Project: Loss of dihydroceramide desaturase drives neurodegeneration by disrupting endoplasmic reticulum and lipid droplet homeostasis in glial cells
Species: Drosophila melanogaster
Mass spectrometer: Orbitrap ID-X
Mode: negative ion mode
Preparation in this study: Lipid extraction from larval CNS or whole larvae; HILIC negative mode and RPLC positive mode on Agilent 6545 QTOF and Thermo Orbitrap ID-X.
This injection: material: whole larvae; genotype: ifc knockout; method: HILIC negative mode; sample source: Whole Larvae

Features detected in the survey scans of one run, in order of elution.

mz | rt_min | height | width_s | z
557.480 | 1.02 | 3.7e4 | 3 | -
116.025 | 1.02 | 3.6e4 | 4 | -
373.044 | 1.02 | 3.1e4 | 2 | -
196.985 | 1.02 | 2.8e4 | 4 | -
270.252 | 1.02 | 1.8e4 | 5 | -
387.225 | 1.02 | 1.8e4 | 6 | -
684.462 | 1.02 | 1.2e4 | 5 | -
135.945 | 1.03 | 1.4e5 | 13 | -
76.970 | 1.03 | 1.3e5 | 8 | -
384.312 | 1.03 | 1.1e5 | 3 | 1
202.089 | 1.03 | 9.1e4 | 2 | -
403.306 | 1.03 | 8.5e4 | 4 | -
233.155 | 1.03 | 6.5e4 | 3 | -
114.056 | 1.03 | 5.7e4 | 18 | -
275.104 | 1.03 | 5.6e4 | 3 | -
295.122 | 1.03 | 5.4e4 | 3 | -
243.160 | 1.03 | 5.1e4 | 3 | -
550.411 | 1.03 | 4.8e4 | 4 | -
200.093 | 1.03 | 4.8e4 | 5 | -
185.082 | 1.03 | 4.7e4 | 7 | -
169.087 | 1.03 | 4.3e4 | 3 | -
698.295 | 1.03 | 3.4e4 | 6 | -
116.072 | 1.03 | 3.1e4 | 13 | -
416.022 | 1.03 | 2.8e4 | 4 | -
552.428 | 1.03 | 2.7e4 | 4 | -
159.066 | 1.03 | 2.2e4 | 8 | -
169.098 | 1.03 | 1.8e4 | 10 | -
215.093 | 1.03 | 1.8e4 | 4 | -
427.415 | 1.03 | 1.7e4 | 3 | -
395.244 | 1.03 | 1.6e4 | 5 | -
124.040 | 1.03 | 1.6e4 | 9 | -
76.276 | 1.03 | 1.4e4 | 5 | -
91.022 | 1.03 | 1.9e5 | 15 | -
117.056 | 1.03 | 1.5e5 | 6 | -
224.028 | 1.03 | 9.7e4 | 4 | -
241.120 | 1.03 | 7.9e4 | 3 | -
297.047 | 1.03 | 7.4e4 | 5 | -
225.025 | 1.03 | 6.8e4 | 4 | -
143.071 | 1.03 | 6.7e4 | 7 | -
372.275 | 1.03 | 6.2e4 | 4 | -
393.277 | 1.03 | 6.1e4 | 3 | -
583.495 | 1.03 | 5.8e4 | 3 | 1
585.511 | 1.03 | 4.7e4 | 4 | -
695.312 | 1.03 | 4.1e4 | 3 | -
96.978 | 1.03 | 3.9e4 | 8 | -
367.103 | 1.03 | 3.6e4 | 7 | -
295.130 | 1.03 | 3.3e4 | 4 | -
415.307 | 1.03 | 3.2e4 | 3 | -
273.171 | 1.03 | 3.0e4 | 5 | -
70.816 | 1.03 | 3.0e4 | 4 | -
192.067 | 1.03 | 2.9e4 | 3 | -
70.817 | 1.03 | 2.7e4 | 4 | -
157.052 | 1.03 | 2.6e4 | 3 | -
715.609 | 1.03 | 2.5e4 | 2 | -
121.076 | 1.03 | 2.5e4 | 4 | -
265.120 | 1.03 | 2.5e4 | 5 | -
220.147 | 1.03 | 2.4e4 | 3 | -
542.415 | 1.03 | 1.8e4 | 5 | -
538.522 | 1.03 | 1.7e4 | 6 | -
359.243 | 1.03 | 1.7e4 | 4 | -
395.275 | 1.03 | 1.7e4 | 3 | -
156.014 | 1.03 | 1.6e4 | 4 | -
555.464 | 1.03 | 1.5e4 | 4 | -
361.259 | 1.03 | 1.3e4 | 3 | -
190.055 | 1.04 | 1.6e5 | 4 | -
101.061 | 1.04 | 1.3e5 | 6 | -
130.087 | 1.04 | 7.4e4 | 21 | -
297.243 | 1.04 | 7.3e4 | 4 | -
202.067 | 1.04 | 7.0e4 | 4 | -
133.051 | 1.04 | 6.9e4 | 4 | -
275.187 | 1.04 | 6.4e4 | 6 | -
201.071 | 1.04 | 4.6e4 | 3 | -
158.082 | 1.04 | 4.5e4 | 8 | -
189.090 | 1.04 | 3.4e4 | 4 | -
211.134 | 1.04 | 3.1e4 | 2 | -
188.093 | 1.04 | 3.1e4 | 5 | -
661.528 | 1.04 | 2.7e4 | 5 | 1
88.004 | 1.04 | 2.5e4 | 18 | -
218.986 | 1.04 | 2.5e4 | 3 | -
143.035 | 1.04 | 2.4e4 | 8 | -
387.275 | 1.04 | 1.8e4 | 3 | -
501.417 | 1.04 | 1.4e4 | 3 | -
339.205 | 1.04 | 1.3e4 | 3 | -
122.033 | 1.05 | 1.4e5 | 2 | -
101.024 | 1.05 | 3.1e4 | 9 | -
153.067 | 1.05 | 2.4e4 | 4 | -
259.130 | 1.05 | 1.6e4 | 3 | -
125.097 | 1.05 | 1.3e4 | 5 | -
240.059 | 1.06 | 8.3e4 | 5 | -
221.104 | 1.06 | 6.3e4 | 5 | -
846.581 | 1.06 | 5.4e4 | 4 | -
487.322 | 1.06 | 4.3e4 | 5 | -
817.544 | 1.06 | 3.9e4 | 2 | -
367.188 | 1.06 | 3.9e4 | 5 | -
265.108 | 1.06 | 3.5e4 | 4 | -
343.198 | 1.06 | 2.8e4 | 3 | -
816.576 | 1.06 | 2.7e4 | 5 | 1
285.055 | 1.06 | 2.3e4 | 3 | -
235.171 | 1.06 | 2.0e4 | 3 | -
109.942 | 1.06 | 1.9e4 | 8 | -
155.046 | 1.06 | 1.5e4 | 3 | -
385.178 | 1.06 | 1.4e4 | 3 | -
479.338 | 1.06 | 5.7e4 | 3 | 1
183.091 | 1.06 | 5.4e4 | 5 | -
224.032 | 1.06 | 2.5e4 | 5 | -
788.544 | 1.06 | 2.2e4 | 3 | -
371.030 | 1.06 | 1.6e4 | 2 | -
283.255 | 1.07 | 4.5e4 | 2 | -
814.564 | 1.07 | 2.0e4 | 2 | -
799.563 | 1.07 | 2.0e4 | 4 | -
175.098 | 1.07 | 2.0e4 | 6 | -
385.165 | 1.07 | 1.7e4 | 3 | -
287.223 | 1.07 | 1.7e4 | 3 | -
159.103 | 1.08 | 1.1e5 | 5 | 1
842.558 | 1.08 | 3.0e4 | 4 | 1
821.573 | 1.08 | 2.6e4 | 3 | -
633.499 | 1.08 | 2.5e4 | 6 | -
216.124 | 1.08 | 2.4e4 | 4 | -
445.186 | 1.08 | 2.4e4 | 4 | -
355.168 | 1.08 | 1.6e4 | 3 | -
792.538 | 1.09 | 1.7e5 | 6 | 1
764.508 | 1.09 | 1.3e5 | 2 | 1
816.541 | 1.09 | 1.3e5 | 4 | 1
844.572 | 1.09 | 8.1e4 | 3 | 1
846.589 | 1.09 | 4.1e4 | 4 | -
284.125 | 1.09 | 2.5e4 | 5 | -
276.190 | 1.09 | 2.0e4 | 4 | -
330.192 | 1.09 | 1.8e4 | 4 | -
74.991 | 1.09 | 1.6e4 | 10 | -
791.565 | 1.09 | 1.6e4 | 3 | -
788.548 | 1.09 | 2.9e4 | 4 | -
161.078 | 1.09 | 2.4e4 | 4 | -
771.531 | 1.09 | 1.8e4 | 5 | -
120.012 | 1.09 | 1.8e4 | 4 | -
814.527 | 1.09 | 1.4e4 | 3 | -
87.837 | 1.09 | 1.2e4 | 4 | -
762.493 | 1.10 | 3.1e4 | 8 | 1
208.062 | 1.10 | 1.6e4 | 4 | -
271.083 | 1.10 | 1.3e4 | 6 | -
745.516 | 1.10 | 1.2e4 | 4 | -
151.040 | 1.11 | 1.2e5 | 1 | -
147.066 | 1.11 | 6.8e4 | 7 | 1
844.575 | 1.11 | 5.8e4 | 4 | 1
157.052 | 1.11 | 2.0e4 | 4 | -
150.009 | 1.11 | 1.6e4 | 5 | -
145.042 | 1.11 | 1.5e4 | 3 | -
189.033 | 1.11 | 1.3e4 | 4 | -
149.010 | 1.11 | 1.9e5 | 4 | -
131.035 | 1.11 | 1.4e5 | 4 | 1
166.040 | 1.11 | 6.0e4 | 5 | -
167.038 | 1.11 | 4.5e4 | 4 | -
174.023 | 1.11 | 4.5e4 | 6 | -
332.125 | 1.11 | 3.2e4 | 5 | -
546.330 | 1.11 | 2.1e4 | 4 | -
778.526 | 1.11 | 1.5e4 | 4 | -
762.531 | 1.11 | 1.3e4 | 4 | -
764.511 | 1.12 | 1.9e5 | 4 | 1
129.056 | 1.12 | 1.5e5 | 6 | -
816.543 | 1.12 | 1.3e5 | 4 | -
146.028 | 1.12 | 1.2e5 | 4 | -
819.562 | 1.12 | 1.0e5 | 4 | 1
261.125 | 1.12 | 6.5e4 | 5 | -
96.977 | 1.12 | 3.4e4 | 2 | -
736.480 | 1.12 | 3.0e4 | 4 | 1
225.062 | 1.12 | 2.9e4 | 4 | -
258.135 | 1.12 | 2.0e4 | 4 | -
789.551 | 1.12 | 1.9e4 | 5 | -
98.061 | 1.12 | 1.9e4 | 4 | -
163.113 | 1.12 | 1.6e4 | 5 | -
142.051 | 1.13 | 4.7e4 | 5 | -
235.109 | 1.13 | 1.9e4 | 4 | -
133.992 | 1.13 | 1.3e4 | 3 | -
103.004 | 1.13 | 1.3e4 | 4 | -
155.071 | 1.13 | 1.2e4 | 8 | -
76.970 | 1.14 | 1.3e5 | 4 | -
231.135 | 1.14 | 6.0e4 | 5 | 1
193.062 | 1.14 | 2.9e4 | 4 | -
114.069 | 1.14 | 2.7e4 | 4 | -
227.104 | 1.14 | 2.1e4 | 4 | -
314.172 | 1.14 | 1.2e4 | 5 | -
83.025 | 1.14 | 1.7e5 | 8 | -
160.070 | 1.14 | 5.2e4 | 5 | 2
229.145 | 1.14 | 5.2e4 | 5 | -
321.147 | 1.14 | 3.4e4 | 5 | -
546.332 | 1.14 | 1.9e4 | 4 | -
165.056 | 1.14 | 1.8e4 | 5 | -
245.093 | 1.14 | 1.7e4 | 5 | -
144.012 | 1.15 | 1.1e5 | 1 | -
136.017 | 1.15 | 5.5e4 | 2 | -
125.024 | 1.15 | 1.4e4 | 6 | -
87.045 | 1.16 | 1.9e5 | 4 | -
83.025 | 1.16 | 1.6e5 | 3 | -
93.009 | 1.16 | 1.6e5 | 2 | -
156.067 | 1.16 | 2.7e4 | 4 | -
513.083 | 1.16 | 1.9e4 | 4 | -
93.035 | 1.17 | 1.5e5 | 4 | 1
256.037 | 1.17 | 1.4e5 | 4 | -
92.027 | 1.17 | 9.8e4 | 4 | 1
122.025 | 1.17 | 8.3e4 | 2 | -
87.009 | 1.17 | 7.2e4 | 2 | -
147.085 | 1.17 | 4.8e4 | 4 | -
191.129 | 1.17 | 4.2e4 | 5 | -
74.025 | 1.17 | 3.5e4 | 12 | -
202.108 | 1.17 | 3.1e4 | 2 | -
480.310 | 1.17 | 2.6e4 | 4 | -
194.049 | 1.17 | 2.3e4 | 3 | -
186.077 | 1.17 | 2.2e4 | 6 | -
110.025 | 1.17 | 2.2e4 | 5 | -
93.001 | 1.17 | 2.1e4 | 11 | -
256.538 | 1.17 | 2.0e4 | 5 | -
492.283 | 1.17 | 1.6e4 | 4 | -
94.982 | 1.17 | 1.3e4 | 4 | -
279.135 | 1.17 | 1.3e4 | 6 | -
139.051 | 1.17 | 1.3e4 | 6 | -
172.063 | 1.17 | 1.3e4 | 13 | -
476.278 | 1.17 | 1.7e5 | 4 | 1
85.030 | 1.17 | 1.0e5 | 4 | -
201.125 | 1.17 | 8.7e4 | 4 | 1
490.268 | 1.17 | 3.2e4 | 4 | 1
186.114 | 1.17 | 3.2e4 | 4 | -
513.081 | 1.17 | 2.5e4 | 4 | -
199.061 | 1.17 | 1.8e4 | 4 | -
150.056 | 1.17 | 1.4e4 | 8 | -
113.024 | 1.17 | 1.4e4 | 3 | -
108.022 | 1.17 | 1.2e4 | 4 | -
103.040 | 1.18 | 1.9e5 | 1 | -
117.056 | 1.18 | 1.5e5 | 4 | 1
88.040 | 1.18 | 1.0e5 | 8 | -
145.087 | 1.18 | 4.6e4 | 4 | -
119.025 | 1.18 | 3.6e4 | 6 | -
276.055 | 1.18 | 3.0e4 | 3 | -
130.931 | 1.18 | 2.2e4 | 3 | -
168.030 | 1.18 | 2.2e4 | 4 | -
474.263 | 1.18 | 1.2e4 | 3 | -
127.051 | 1.18 | 1.2e4 | 9 | -
202.072 | 1.19 | 5.0e4 | 3 | -
96.977 | 1.19 | 4.3e4 | 6 | -
106.041 | 1.19 | 2.0e4 | 5 | -
127.040 | 1.19 | 1.7e4 | 6 | -
73.012 | 1.19 | 1.5e4 | 3 | -
225.008 | 1.19 | 1.5e4 | 3 | -
133.041 | 1.19 | 1.4e4 | 4 | -
145.012 | 1.19 | 1.3e4 | 2 | -
116.018 | 1.19 | 1.2e4 | 2 | -
93.009 | 1.20 | 1.9e5 | 6 | 1
98.025 | 1.20 | 7.4e4 | 5 | -
130.041 | 1.20 | 1.2e4 | 11 | -
191.083 | 1.20 | 1.9e5 | 3 | -
222.044 | 1.20 | 1.2e5 | 3 | -
137.036 | 1.20 | 5.8e4 | 3 | -
232.119 | 1.20 | 4.0e4 | 4 | -
686.479 | 1.20 | 2.9e4 | 10 | -
107.025 | 1.20 | 2.7e4 | 5 | -
175.098 | 1.20 | 2.4e4 | 4 | -
438.263 | 1.20 | 2.4e4 | 2 | -
164.978 | 1.20 | 2.3e4 | 3 | -
96.009 | 1.20 | 1.9e4 | 5 | -
116.051 | 1.20 | 1.5e4 | 4 | -
163.017 | 1.20 | 1.3e4 | 2 | -
433.114 | 1.21 | 6.4e4 | 3 | -
89.024 | 1.21 | 5.8e4 | 18 | -
270.110 | 1.21 | 4.4e4 | 3 | -
102.020 | 1.21 | 2.8e4 | 4 | -
82.030 | 1.21 | 1.8e4 | 9 | -
109.041 | 1.21 | 1.8e4 | 10 | -
412.163 | 1.21 | 1.3e4 | 3 | -
115.040 | 1.22 | 1.4e5 | 2 | -
73.029 | 1.22 | 9.5e4 | 2 | -
554.311 | 1.22 | 6.8e4 | 2 | 1
134.047 | 1.22 | 6.5e4 | 3 | -
582.342 | 1.22 | 6.5e4 | 3 | 1
319.133 | 1.22 | 5.2e4 | 2 | -
190.051 | 1.22 | 4.9e4 | 2 | -
254.221 | 1.22 | 4.6e4 | 3 | -
162.023 | 1.22 | 4.2e4 | 3 | -
169.075 | 1.22 | 3.9e4 | 3 | -
188.093 | 1.22 | 3.4e4 | 4 | -
202.051 | 1.22 | 3.3e4 | 2 | -
176.039 | 1.22 | 2.9e4 | 2 | -
247.155 | 1.22 | 2.3e4 | 2 | -
137.024 | 1.22 | 2.3e4 | 3 | -
204.096 | 1.22 | 2.2e4 | 2 | -
202.089 | 1.22 | 2.1e4 | 4 | -
164.072 | 1.22 | 2.1e4 | 7 | -
161.046 | 1.22 | 1.7e4 | 8 | -
215.104 | 1.22 | 1.7e4 | 3 | -
486.343 | 1.22 | 1.5e4 | 2 | -
146.025 | 1.22 | 1.5e4 | 3 | -
231.078 | 1.22 | 1.4e4 | 2 | -
113.061 | 1.22 | 1.4e4 | 5 | -
387.188 | 1.22 | 1.3e4 | 4 | -
160.098 | 1.22 | 1.2e4 | 2 | -
425.110 | 1.22 | 1.2e4 | 5 | -
254.698 | 1.23 | 1.9e5 | 2 | 3
187.109 | 1.23 | 1.5e5 | 2 | -
208.098 | 1.23 | 1.2e5 | 2 | 1
217.119 | 1.23 | 1.2e5 | 2 | -
130.051 | 1.23 | 1.2e5 | 3 | -
213.124 | 1.23 | 1.0e5 | 2 | -
244.130 | 1.23 | 9.4e4 | 1 | -
201.113 | 1.23 | 8.7e4 | 2 | -
131.071 | 1.23 | 8.1e4 | 2 | -
355.096 | 1.23 | 7.9e4 | 2 | -
146.082 | 1.23 | 7.8e4 | 2 | -
173.489 | 1.23 | 6.7e4 | 2 | -
339.157 | 1.23 | 6.6e4 | 2 | -
556.326 | 1.23 | 6.1e4 | 2 | 1
344.034 | 1.23 | 5.7e4 | 1 | -
258.146 | 1.23 | 5.3e4 | 2 | -
487.649 | 1.23 | 5.1e4 | 2 | -
202.086 | 1.23 | 4.5e4 | 3 | -
400.220 | 1.23 | 3.9e4 | 2 | -
268.094 | 1.23 | 3.7e4 | 2 | -
157.052 | 1.23 | 3.7e4 | 5 | -
145.051 | 1.23 | 3.5e4 | 2 | -
204.088 | 1.23 | 3.5e4 | 2 | -
215.129 | 1.23 | 3.3e4 | 2 | -
486.641 | 1.23 | 3.2e4 | 2 | -
840.338 | 1.23 | 3.0e4 | 2 | -
267.147 | 1.23 | 2.7e4 | 2 | -
337.141 | 1.23 | 2.7e4 | 1 | -
179.046 | 1.23 | 2.4e4 | 2 | -
222.114 | 1.23 | 2.4e4 | 2 | -
99.045 | 1.23 | 2.3e4 | 3 | -
747.673 | 1.23 | 2.2e4 | 3 | 3
528.294 | 1.23 | 2.1e4 | 2 | -
150.002 | 1.23 | 2.1e4 | 3 | -
225.113 | 1.23 | 2.0e4 | 2 | -
172.098 | 1.23 | 2.0e4 | 2 | -
219.087 | 1.23 | 1.7e4 | 2 | -
163.061 | 1.23 | 1.6e4 | 4 | -
221.030 | 1.23 | 1.4e4 | 2 | -
251.104 | 1.23 | 1.4e4 | 2 | -
215.056 | 1.23 | 1.3e4 | 7 | -
295.121 | 1.23 | 1.3e4 | 3 | -
340.118 | 1.23 | 1.3e4 | 3 | -
358.198 | 1.23 | 1.2e4 | 4 | -
103.040 | 1.23 | 1.7e5 | 4 | -
208.061 | 1.23 | 1.3e5 | 2 | -
342.228 | 1.23 | 1.2e5 | 2 | -
437.214 | 1.23 | 1.1e5 | 2 | -
179.035 | 1.23 | 8.1e4 | 2 | -
316.121 | 1.23 | 7.2e4 | 2 | -
318.109 | 1.23 | 7.0e4 | 2 | -
221.093 | 1.23 | 6.9e4 | 2 | -
199.098 | 1.23 | 6.8e4 | 2 | -
160.061 | 1.23 | 6.6e4 | 2 | -
243.081 | 1.23 | 5.4e4 | 2 | -
129.019 | 1.23 | 5.0e4 | 2 | -
78.959 | 1.23 | 4.8e4 | 3 | -
192.067 | 1.23 | 4.8e4 | 2 | -
455.318 | 1.23 | 3.7e4 | 3 | -
96.970 | 1.23 | 3.4e4 | 3 | -
341.216 | 1.23 | 3.2e4 | 2 | -
313.099 | 1.23 | 3.1e4 | 2 | -
357.089 | 1.23 | 2.9e4 | 1 | -
501.158 | 1.23 | 2.7e4 | 2 | -
71.014 | 1.23 | 2.5e4 | 4 | -
101.024 | 1.23 | 2.5e4 | 4 | -
580.324 | 1.23 | 2.5e4 | 2 | -
117.019 | 1.23 | 2.5e4 | 3 | -
382.259 | 1.23 | 2.5e4 | 4 | -
165.032 | 1.23 | 2.2e4 | 3 | -
514.674 | 1.23 | 2.1e4 | 2 | -
107.050 | 1.23 | 2.0e4 | 4 | -
112.040 | 1.23 | 2.0e4 | 6 | -
86.025 | 1.23 | 1.9e4 | 4 | -
154.947 | 1.23 | 1.9e4 | 8 | -
373.113 | 1.23 | 1.8e4 | 3 | -
315.124 | 1.23 | 1.8e4 | 2 | -
201.077 | 1.23 | 1.4e4 | 7 | -
427.288 | 1.23 | 1.2e4 | 3 | -
111.009 | 1.23 | 1.2e4 | 3 | -
231.007 | 1.24 | 7.9e4 | 3 | -
181.051 | 1.24 | 5.1e4 | 3 | -
284.114 | 1.24 | 3.4e4 | 2 | -
115.021 | 1.24 | 2.9e4 | 3 | -
259.130 | 1.24 | 2.4e4 | 4 | -
455.320 | 1.26 | 4.3e4 | 2 | -
712.494 | 1.26 | 1.3e4 | 8 | 1
221.012 | 1.26 | 7.5e4 | 2 | -
714.510 | 1.26 | 2.1e4 | 6 | 1
100.004 | 1.26 | 1.3e4 | 4 | -
194.046 | 1.27 | 1.2e5 | 4 | -
292.100 | 1.27 | 8.0e4 | 3 | 1
129.019 | 1.27 | 3.5e4 | 3 | -
171.066 | 1.27 | 2.5e4 | 3 | -
323.125 | 1.27 | 2.5e4 | 2 | -
291.103 | 1.27 | 1.7e4 | 3 | -
119.035 | 1.27 | 1.3e4 | 6 | -
844.571 | 1.27 | 1.3e4 | 6 | -
132.030 | 1.27 | 1.2e4 | 4 | -
110.976 | 1.28 | 7.7e4 | 5 | -
166.054 | 1.28 | 7.3e4 | 3 | -
224.057 | 1.28 | 6.0e4 | 4 | 1
146.046 | 1.28 | 2.6e4 | 4 | -
156.041 | 1.28 | 1.3e4 | 3 | -
173.082 | 1.29 | 6.8e4 | 4 | 1
185.022 | 1.29 | 4.4e4 | 3 | -
108.996 | 1.29 | 3.8e4 | 2 | -
